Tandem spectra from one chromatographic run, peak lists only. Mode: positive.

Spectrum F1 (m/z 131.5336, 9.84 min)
#M/Z rel_int
78.999 283
87.004 372
88.004 10000
97.010 4617
98.961 168
99.014 219
100.015 146
106.015 166
111.020 1091
113.964 519
114.965 164
115.964 4534
116.972 462

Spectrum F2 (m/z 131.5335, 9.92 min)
#M/Z rel_int
78.999 277
87.004 574
88.004 10000
97.010 4817
98.962 107
99.013 222
100.014 169
106.015 228
111.020 1243
113.964 529
114.965 141
115.964 4099
116.972 403

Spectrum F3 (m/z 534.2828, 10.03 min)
#M/Z rel_int
59.995 126
69.034 240
69.074 124
83.049 277
85.028 242
105.070 10000
111.045 254
119.049 1566
121.065 401
129.055 190
244.774 153
249.112 1234
369.173 228

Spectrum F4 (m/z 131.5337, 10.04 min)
#M/Z rel_int
78.999 346
87.004 433
88.004 10000
97.010 5317
99.013 164
100.014 161
106.015 231
111.020 1292
113.964 455
115.964 4075
116.972 636

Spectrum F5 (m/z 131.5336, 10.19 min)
#M/Z rel_int
78.999 232
87.004 609
88.004 10000
97.010 4607
98.962 134
99.014 167
100.014 124
106.015 215
111.020 1368
113.964 628
115.964 4927
116.972 467

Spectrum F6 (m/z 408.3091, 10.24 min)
#M/Z rel_int
81.019 10000
94.026 3364
95.034 426
108.042 988
122.058 500
136.074 1338
137.081 230
150.089 1663
164.105 1755
178.120 1514
179.128 147
192.136 1359
206.116 297
206.152 1340
220.167 474
221.175 3013
236.162 999
248.162 587
250.178 8853
266.173 2661
362.304 489
406.292 279

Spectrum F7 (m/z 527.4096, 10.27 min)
#M/Z rel_int
57.071 475
71.086 362
83.049 286
89.060 183
105.070 245
133.065 947
149.060 238
151.075 1154
161.060 2161
163.077 164
163.112 1559
179.071 2168
189.055 984
190.124 154
197.081 1409
207.065 2715
225.076 10000
236.128 665
243.087 405
254.139 681
268.119 173
310.203 304

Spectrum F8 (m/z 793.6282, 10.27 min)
#M/Z rel_int
81.019 9521
94.026 3079
95.034 344
108.042 756
122.058 674
136.074 1030
150.089 1284
164.105 1615
178.120 1665
192.136 1143
206.116 350
206.152 1462
220.167 1169
221.175 7461
222.184 482
236.162 1881
248.163 602
249.170 276
250.178 10000
266.173 2837
362.304 1135
406.294 354

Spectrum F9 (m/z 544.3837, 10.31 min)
#M/Z rel_int
57.070 420
71.086 419
105.070 112
117.070 109
133.065 638
151.076 417
161.060 1311
163.075 125
179.071 1421
189.055 763
197.081 817
207.066 2396
225.076 10000
243.087 989
320.113 113
337.200 134
355.212 214

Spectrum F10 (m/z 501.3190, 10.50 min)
#M/Z rel_int
107.049 1740
159.065 1672
279.124 1592
398.230 734
501.319 10000

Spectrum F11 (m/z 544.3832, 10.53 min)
#M/Z rel_int
51.919 182
57.071 509
71.086 390
133.065 756
137.060 272
151.076 714
161.060 1914
163.076 350
165.056 656
179.070 2316
183.066 2678
188.900 267
189.056 913
197.082 1020
207.065 3379
225.076 10000
263.129 285
281.139 1678
283.871 251
355.215 770
355.698 255
464.218 305

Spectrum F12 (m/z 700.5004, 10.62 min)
#M/Z rel_int
70.996 433
80.973 481
161.097 929
162.995 553
181.943 519
187.075 728
189.093 831
205.087 969
207.102 2112
217.086 715
233.081 1748
235.096 2512
245.175 629
251.093 1355
261.077 1302
279.087 6475
297.097 10000
353.160 2473
404.683 633
435.657 623

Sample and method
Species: Mus musculus
Mass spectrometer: Q Exactive
Study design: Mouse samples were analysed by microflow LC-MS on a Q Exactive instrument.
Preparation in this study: Microflow LC on a Q Exactive.
Method: microflow LC, Q Exactive
Dataset: 07192021 samples QE data
MassIVE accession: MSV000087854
